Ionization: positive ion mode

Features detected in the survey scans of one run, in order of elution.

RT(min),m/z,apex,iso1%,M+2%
17.40,567.575,3.5e1,-,-
17.40,226.960,3.0e1,-,-
17.40,716.710,2.9e1,-,-
17.40,573.516,1.9e1,-,-
17.40,506.484,1.7e1,-,-
17.41,609.613,4.1e1,-,-
17.41,614.541,3.9e1,-,-
17.41,651.663,3.8e1,-,-
17.41,561.525,3.0e1,-,-
17.41,537.527,2.7e1,-,-
17.41,597.632,2.5e1,-,-
17.41,570.477,2.2e1,-,-
17.41,713.688,1.3e1,-,-
17.41,105.962,8.1e0,-,-
17.42,628.588,3.2e1,-,-
17.42,217.107,2.8e1,-,-
17.42,697.653,2.6e1,-,-
17.42,705.720,2.5e1,-,-
17.42,710.685,2.4e1,-,-
17.42,533.508,2.0e1,-,-
17.42,103.959,1.9e1,-,-
17.42,136.025,1.4e1,-,-
17.43,593.593,4.4e1,-,-
17.43,704.690,4.0e1,-,-
17.43,484.500,1.8e1,-,-
17.43,515.451,1.2e1,-,-
17.43,124.086,1.1e1,-,-
17.44,649.645,4.2e1,-,-
17.44,560.519,3.3e1,-,-
17.44,584.615,2.7e1,-,-
17.44,528.558,1.6e1,-,-
17.44,326.889,1.3e1,-,-
17.44,615.565,4.3e1,-,-
17.44,674.679,3.7e1,-,-
17.44,577.555,3.5e1,-,-
17.44,661.646,3.1e1,-,-
17.44,570.583,3.0e1,-,-
17.44,229.153,1.6e1,-,-
17.44,438.419,1.2e1,-,-
17.45,631.601,3.5e1,-,-
17.45,551.538,3.1e1,-,-
17.45,587.538,2.9e1,-,-
17.45,722.722,2.8e1,-,-
17.45,539.543,2.7e1,-,-
17.45,643.595,2.5e1,-,-
17.45,559.496,2.2e1,-,-
17.45,671.623,2.1e1,-,-
17.45,764.723,1.2e1,-,-
17.46,548.525,4.3e1,-,-
17.46,659.635,3.2e1,-,-
17.46,762.769,1.3e1,-,-
17.46,365.896,1.1e1,-,-
17.47,635.635,3.5e1,-,-
17.47,651.656,3.4e1,-,-
17.47,557.478,1.9e1,-,-
17.47,304.977,1.3e1,-,-
17.47,149.934,7.1e0,-,-
17.48,617.580,4.1e1,-,-
17.48,562.532,3.7e1,-,-
17.48,665.685,3.0e1,-,-
17.48,526.542,2.9e1,-,-
17.48,719.698,2.4e1,-,-
17.48,683.644,1.8e1,-,-
17.49,589.557,3.8e1,-,-
17.49,611.632,3.3e1,-,-
17.49,601.548,2.9e1,-,-
17.49,525.524,2.6e1,-,-
17.49,730.727,2.0e1,-,-
17.49,250.186,1.3e1,-,-
17.49,470.480,1.3e1,-,-
17.50,688.688,4.4e1,-,-
17.50,629.582,3.2e1,-,-
17.50,129.991,2.0e1,-,-
17.50,257.141,1.0e1,-,-
17.50,716.694,4.1e1,-,-
17.50,623.623,3.8e1,-,-
17.50,510.511,3.3e1,-,-
17.50,643.605,2.8e1,-,-
17.50,669.621,2.8e1,-,-
17.50,572.512,2.7e1,-,-
17.50,728.699,2.6e1,-,-
17.50,598.652,1.9e1,-,-
17.50,149.025,7.1e0,-,-
17.51,591.567,4.3e1,-,-
17.51,630.592,4.2e1,-,-
17.51,644.619,4.1e1,-,-
17.51,684.644,2.7e1,-,-
17.51,532.493,2.4e1,-,-
17.51,555.567,2.2e1,-,-
17.51,478.449,1.3e1,-,-
17.52,574.540,4.3e1,-,-
17.52,631.585,3.7e1,-,-
17.52,654.644,3.2e1,-,-
17.52,513.557,9.1e0,-,-
17.52,136.029,8.1e0,-,-
17.52,157.090,7.4e0,-,-
17.53,616.584,4.1e1,-,-
17.53,671.635,3.2e1,-,-
17.53,679.696,2.7e1,-,-
17.53,545.479,2.2e1,-,-
17.53,573.529,2.1e1,-,-
17.53,259.162,1.2e1,-,-
17.54,579.574,3.6e1,-,-
17.54,621.628,3.6e1,-,-
17.54,587.528,2.5e1,-,-
17.54,494.486,2.1e1,-,-
17.54,711.671,1.7e1,-,-
17.54,484.493,1.6e1,-,-
17.55,633.614,4.3e1,-,-
17.55,524.525,3.7e1,-,-
17.55,508.495,2.6e1,-,-
17.55,738.672,1.6e1,-,-
17.55,630.607,3.9e1,-,-
17.55,645.626,3.7e1,-,-
17.55,672.635,3.1e1,-,-
17.55,722.710,3.0e1,-,-
17.55,102.095,2.5e1,-,-
17.55,215.130,2.5e1,-,-
17.55,707.737,2.2e1,-,-
17.55,170.103,1.3e1,-,-
17.56,537.523,3.4e1,-,-
17.56,498.520,1.7e1,-,-
17.57,124.093,1.8e1,-,-
17.57,149.936,1.4e1,-,-
17.57,452.419,1.1e1,-,-
17.57,497.477,1.0e1,-,-
17.58,686.667,3.6e1,-,-
17.58,663.514,2.0e1,-,-
17.59,597.517,1.8e1,-,-
17.60,575.533,3.3e1,-,-
17.61,647.616,3.1e1,-,-
17.61,443.345,2.1e1,-,-
17.61,561.519,1.9e1,-,-
17.61,774.755,1.5e1,-,-
17.61,503.438,1.4e1,-,-
17.61,799.730,1.4e1,-,-
17.61,720.703,3.2e1,-,-
17.61,569.865,1.8e1,-,-
17.61,792.713,1.2e1,-,-
17.61,186.151,1.1e1,-,-
17.62,554.564,3.5e1,-,-
17.62,498.501,1.9e1,-,-
17.62,304.979,1.6e1,-,-
17.63,720.716,3.5e1,-,-
17.63,683.638,2.5e1,-,-
17.63,530.849,2.2e1,-,-
17.63,717.714,1.8e1,-,-
17.63,841.816,1.7e1,-,-
17.63,723.704,1.5e1,-,-
17.63,406.342,1.4e1,-,-
17.64,626.601,3.6e1,-,-
17.64,734.680,2.0e1,-,-
17.64,760.773,1.8e1,-,-
17.64,501.861,1.3e1,-,-
17.64,880.854,8.1e0,-,-
17.65,273.177,4.2e1,-,-
17.65,413.285,2.8e1,-,-
17.65,746.711,2.4e1,-,-
17.65,669.613,2.4e1,-,-
17.65,740.713,1.8e1,-,-
17.65,480.450,1.4e1,-,-
17.66,838.849,3.9e1,-,-
17.66,802.791,3.5e1,-,-
17.66,326.894,2.6e1,-,-
17.66,768.750,2.2e1,-,-
17.66,725.667,1.5e1,-,-
17.66,635.631,4.0e1,-,-
17.66,770.850,4.0e1,-,-
17.66,666.835,2.6e1,-,-
17.66,545.480,2.0e1,-,-
17.66,974.839,1.8e1,-,-
17.67,522.509,3.9e1,-,-
17.67,642.589,3.3e1,-,-
17.67,546.504,2.6e1,-,-
17.67,558.498,2.5e1,-,-
17.67,509.493,2.5e1,-,-
17.67,525.524,2.2e1,-,-
17.68,338.354,4.4e1,-,-
17.68,607.598,4.4e1,-,-
17.68,469.937,4.2e1,-,-
17.68,696.679,3.7e1,-,-
17.68,577.560,3.6e1,-,-
17.68,551.531,3.5e1,-,-
17.68,670.627,3.2e1,-,-
17.68,572.524,3.1e1,-,-
17.68,750.727,2.9e1,-,-
17.68,719.704,2.7e1,-,-
17.68,938.760,2.0e1,-,-
17.68,758.764,1.2e1,-,-
17.68,705.806,1.1e1,-,-
17.68,301.161,1.0e1,-,-
17.69,603.559,3.8e1,-,-
17.69,700.672,3.6e1,-,-
17.69,526.535,3.0e1,-,-
17.69,413.276,2.4e1,-,-
17.69,102.132,2.2e1,-,-
17.69,544.480,1.9e1,-,-
17.69,521.498,1.8e1,-,-
17.70,668.639,4.2e1,-,-
17.70,702.692,3.2e1,-,-
17.70,129.996,3.0e1,-,-
17.70,709.680,2.8e1,-,-
17.70,906.847,2.6e1,-,-
17.70,507.469,2.5e1,-,-
17.71,579.576,4.4e1,-,-
17.71,129.991,2.6e1,-,-
17.71,751.769,1.5e1,-,-
17.71,102.096,1.2e1,-,-
17.72,686.658,3.7e1,-,-
17.72,655.600,3.6e1,-,-
17.72,615.563,3.2e1,-,-
17.72,586.542,3.1e1,-,-
17.72,625.656,2.4e1,-,-
17.72,523.509,2.3e1,-,-
17.72,507.478,2.2e1,-,-
17.72,571.508,2.0e1,-,-
17.72,558.508,2.0e1,-,-
17.72,519.471,1.7e1,-,-
17.72,197.982,1.4e1,-,-
17.72,489.422,1.0e1,-,-
17.72,689.662,2.7e1,-,-
17.72,533.484,2.4e1,-,-
17.72,542.584,2.1e1,-,-
17.72,525.532,1.9e1,-,-
17.72,506.476,1.7e1,-,-
17.73,538.547,4.1e1,-,-
17.73,588.547,4.1e1,-,-
17.73,535.510,2.9e1,-,-
17.73,511.512,2.2e1,-,-
17.73,518.457,2.0e1,-,-
17.73,492.459,1.9e1,-,-
17.74,661.631,4.3e1,-,-
17.74,651.664,3.7e1,-,-
17.74,512.523,2.9e1,-,-
17.74,720.728,2.8e1,-,-
17.74,713.673,1.7e1,-,-
17.74,938.766,1.1e1,-,-
17.75,631.595,4.4e1,-,-
17.75,625.629,4.2e1,-,-
17.75,574.538,3.5e1,-,-
17.75,565.560,3.4e1,-,-
17.75,687.659,3.1e1,-,-
17.75,145.987,2.8e1,-,-
17.75,705.682,2.6e1,-,-
17.75,494.478,1.5e1,-,-
17.75,697.669,1.5e1,-,-
17.75,490.437,1.1e1,-,-
17.76,672.641,4.3e1,-,-
17.76,589.555,3.9e1,-,-
17.76,581.580,3.7e1,-,-
17.76,684.649,2.9e1,-,-
17.76,598.546,2.5e1,-,-
17.76,510.506,2.4e1,-,-
17.76,715.680,2.4e1,-,-
17.76,487.377,1.3e1,-,-
17.76,483.500,1.1e1,-,-
17.77,657.620,4.1e1,-,-
17.77,665.686,3.7e1,-,-
17.77,217.116,2.3e1,-,-
17.77,653.569,1.7e1,-,-
17.77,543.467,1.7e1,-,-
17.77,229.152,1.2e1,-,-
17.77,691.690,3.0e1,-,-
17.77,685.632,2.5e1,-,-
17.77,514.538,2.2e1,-,-
17.78,540.554,4.2e1,-,-
17.78,102.130,1.6e1,-,-
17.79,549.524,3.1e1,-,-
17.79,613.550,2.8e1,-,-
17.79,521.487,2.0e1,-,-
17.79,544.495,1.6e1,-,-
17.82,103.510,4.4e1,-,-
17.83,178.997,3.3e1,-,-
17.83,108.965,2.4e1,-,-
17.83,516.737,3.3e1,-,-
17.83,158.008,3.1e1,-,-
17.83,124.960,2.6e1,-,-
17.84,439.781,1.4e1,-,-
17.87,341.817,4.0e1,-,-
17.87,425.779,2.9e1,-,-
17.87,434.723,2.6e1,-,-
17.87,534.677,1.5e1,-,-
17.88,102.095,1.7e1,-,-
17.89,174.958,3.3e1,-,-
17.89,113.021,1.6e1,-,-
17.90,359.813,1.6e1,-,-
17.90,377.804,1.5e1,-,-
17.90,375.795,1.4e1,-,-
17.90,346.809,1.2e1,-,-
17.91,126.967,4.3e1,-,-
17.91,166.991,1.2e1,-,-
17.91,487.712,9.1e0,-,-
17.92,125.966,1.6e1,-,-
17.93,183.992,4.3e1,-,-
17.93,130.013,1.0e1,-,-
17.94,112.962,3.8e1,-,-
17.94,262.869,3.5e1,-,-
17.94,293.862,1.4e1,-,-
17.94,321.899,1.2e1,-,-
17.94,138.996,3.0e1,-,-
17.94,146.986,2.5e1,-,-
17.94,409.800,1.6e1,-,-
17.94,199.992,1.4e1,-,-
17.94,105.969,1.1e1,-,-
17.94,125.474,1.1e1,-,-
17.94,273.897,1.1e1,-,-
17.94,253.914,8.1e0,-,-
17.94,161.467,7.1e0,-,-
17.95,304.904,3.9e1,-,-
17.95,494.819,3.0e1,-,-
17.95,137.992,2.9e1,-,-
17.95,146.982,2.5e1,-,-
17.95,295.890,1.8e1,-,-
17.95,127.460,1.3e1,-,-
17.95,136.467,1.2e1,-,-
17.96,597.659,1.8e1,-,-
17.96,148.477,1.4e1,-,-
17.97,299.907,3.7e1,-,-
17.97,263.877,3.3e1,-,-
17.97,172.966,1.7e1,-,-
17.97,218.872,1.4e1,-,-
17.98,512.836,2.5e1,-,-
17.98,109.024,1.7e1,-,-
17.99,144.992,2.8e1,-,-
17.99,117.937,2.1e1,-,-
17.99,217.865,1.4e1,-,-
17.99,178.996,8.1e0,-,-
17.99,447.803,8.1e0,-,-
17.99,136.968,4.1e0,-,-
18.00,304.898,4.0e1,-,-
18.00,509.723,2.3e1,-,-
18.00,151.959,1.4e1,-,-
18.00,373.800,6.1e0,-,-
18.00,470.831,6.1e0,-,-
18.01,145.935,2.5e1,-,-
18.02,260.888,2.9e1,-,-
18.02,481.742,1.7e1,-,-
18.02,160.979,9.1e0,-,-
18.02,467.813,8.1e0,-,-
18.02,134.481,6.1e0,-,-
18.03,256.899,3.5e1,-,-
18.03,110.526,2.8e1,-,-
18.03,124.962,9.1e0,-,-
18.03,112.525,9.1e0,-,-
18.04,480.728,3.2e1,-,-
18.04,169.986,3.2e1,-,-
18.04,158.008,1.1e1,-,-
18.05,285.901,2.4e1,-,-
18.05,184.995,2.3e1,-,-
18.05,218.877,1.6e1,-,-
18.05,127.462,1.4e1,-,-
18.05,100.012,7.1e0,-,-
18.06,145.941,3.4e1,-,-
18.06,183.996,2.4e1,-,-
18.06,144.987,2.0e1,-,-
18.06,129.959,1.2e1,-,-
18.07,105.968,9.1e0,-,-
18.07,133.929,5.1e0,-,-
18.08,259.901,4.4e1,-,-
18.08,110.522,2.2e1,-,-
18.08,364.805,1.2e1,-,-
18.08,376.802,6.1e0,-,-
18.09,303.897,3.9e1,-,-
18.09,509.733,2.6e1,-,-
18.09,404.813,1.1e1,-,-
18.10,172.000,3.2e1,-,-
18.10,218.884,1.4e1,-,-
18.10,435.748,6.4e0,-,-
18.10,213.895,6.1e0,-,-
18.11,131.980,1.9e1,-,-
18.11,238.377,1.4e1,-,-
18.11,248.885,1.1e1,-,-
18.11,642.654,5.1e0,-,-
18.11,273.896,5.1e0,-,-
18.12,244.881,2.7e1,-,-
18.12,108.967,1.2e1,-,-
18.14,126.972,1.5e1,-,-
18.14,597.657,1.4e1,-,-
18.14,141.003,1.3e1,-,-
18.14,230.893,1.3e1,-,-
18.14,409.794,1.0e1,-,-
18.14,125.472,6.1e0,-,-
18.14,112.522,5.1e0,-,-
18.15,304.898,2.4e1,-,-
18.15,295.873,1.2e1,-,-
18.15,165.455,1.0e1,-,-
18.15,113.891,9.1e0,-,-
18.16,276.903,3.6e1,-,-
18.16,406.802,2.0e1,-,-
18.16,410.790,1.1e1,-,-
18.16,148.475,7.1e0,-,-
18.17,185.991,4.2e1,-,-
18.17,149.961,2.1e1,-,-
18.17,100.013,5.9e0,-,-
18.18,261.880,1.2e1,-,-
18.18,124.967,8.1e0,-,-
18.18,100.933,7.3e0,-,-
18.19,270.887,1.0e1,-,-
18.19,127.457,6.1e0,-,-
18.19,107.069,5.1e0,-,-
